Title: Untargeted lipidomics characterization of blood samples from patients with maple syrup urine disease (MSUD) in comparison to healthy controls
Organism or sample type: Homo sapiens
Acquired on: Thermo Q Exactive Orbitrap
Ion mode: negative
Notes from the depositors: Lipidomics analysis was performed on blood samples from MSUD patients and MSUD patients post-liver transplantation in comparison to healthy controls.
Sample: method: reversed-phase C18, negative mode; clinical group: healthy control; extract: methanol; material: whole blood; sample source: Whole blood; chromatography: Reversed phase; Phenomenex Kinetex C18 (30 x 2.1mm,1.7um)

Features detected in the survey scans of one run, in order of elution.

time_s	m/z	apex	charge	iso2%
277	261.1345	1.8e4	-	-
277	203.0556	1.5e4	-	-
278	709.5629	1.8e4	-	-
278	361.2784	1.8e4	-	-
278	310.1778	1.9e4	-	-
278	399.1172	1.9e4	-	-
278	271.1554	1.6e4	-	-
279	403.0005	8.0e4	-	-
279	211.9462	3.9e4	-	-
279	317.1245	2.3e4	-	-
279	189.0762	1.9e4	-	-
279	413.2220	1.8e4	-	-
279	373.1871	1.8e4	-	-
279	422.2065	1.8e4	-	-
279	599.3805	1.6e4	-	-
279	651.5210	1.5e4	-	-
279	642.5775	1.4e4	-	-
279	397.1599	6.7e4	-	-
279	338.2400	2.4e4	-	-
279	311.1539	2.4e4	-	-
279	384.1468	2.4e4	-	-
279	389.1821	2.1e4	-	-
279	557.3330	1.6e4	-	-
279	343.1401	1.5e4	-	-
279	437.1774	1.5e4	-	-
280	379.1564	4.0e4	-	-
280	303.1451	1.7e4	-	-
280	281.1872	1.7e4	-	-
280	653.5369	1.4e4	-	-
280	407.1875	1.0e5	-	-
280	384.0787	2.5e4	-	-
280	555.2207	1.9e4	-	-
280	143.8674	1.7e4	-	-
280	250.1449	1.7e4	-	-
280	168.0327	1.6e4	-	-
280	225.0249	1.6e4	-	-
280	450.2968	1.5e4	-	-
281	321.0830	2.3e5	1	-
281	535.4115	3.4e4	-	-
281	313.1917	2.2e4	-	-
281	286.9691	2.0e4	-	-
281	423.1619	1.9e4	-	-
281	193.8533	1.9e4	-	-
281	224.0276	1.9e4	-	-
281	363.2523	1.8e4	-	-
281	357.0598	1.1e5	1	-
281	377.0862	4.1e4	-	-
281	394.1751	2.4e4	-	-
281	128.0340	2.1e4	-	-
281	166.8345	1.9e4	-	-
281	184.9265	1.9e4	-	-
281	299.0992	1.7e4	-	-
281	198.9071	1.7e4	-	-
281	200.9860	1.4e4	-	-
281	167.8334	1.3e4	-	-
282	381.1043	4.7e4	-	-
282	401.1306	2.7e4	-	-
282	261.0619	1.8e4	-	-
282	842.5915	1.6e4	-	-
282	341.1094	8.7e4	1	-
282	203.9995	2.6e4	-	-
282	168.9133	1.9e4	-	-
282	191.9832	1.8e4	-	-
282	190.8586	1.8e4	-	-
283	146.9649	1.6e5	-	-
283	192.9580	1.2e5	-	-
283	210.9311	7.5e4	-	-
283	176.9802	7.1e4	-	-
283	219.9774	5.0e4	-	-
283	212.9271	3.4e4	-	-
283	194.9551	3.4e4	-	-
283	178.9776	3.3e4	-	-
283	247.0137	3.0e4	-	-
283	403.0862	2.2e4	-	-
283	243.9531	2.0e4	-	-
283	274.9624	1.9e4	-	-
283	237.9504	1.9e4	-	-
283	214.9237	1.7e4	-	-
283	195.9326	1.5e4	-	-
283	213.9261	1.5e4	-	-
283	186.8863	1.4e4	-	-
283	238.9689	6.5e4	-	-
283	220.9958	4.2e4	-	-
283	202.9870	3.8e4	-	-
283	317.9764	3.7e4	-	-
283	359.0154	3.6e4	-	-
283	271.9409	2.8e4	-	-
283	174.0012	2.6e4	-	-
283	341.1743	2.6e4	-	-
283	187.0094	2.5e4	-	-
283	392.9658	2.3e4	-	-
283	374.9929	2.3e4	-	-
283	240.9691	2.2e4	-	-
283	376.9882	2.2e4	-	-
283	258.9846	2.0e4	-	-
283	489.1908	1.8e4	-	-
283	318.9950	1.7e4	-	-
283	192.9943	1.6e4	-	-
283	231.9784	1.5e4	-	-
283	171.0142	1.4e4	-	-
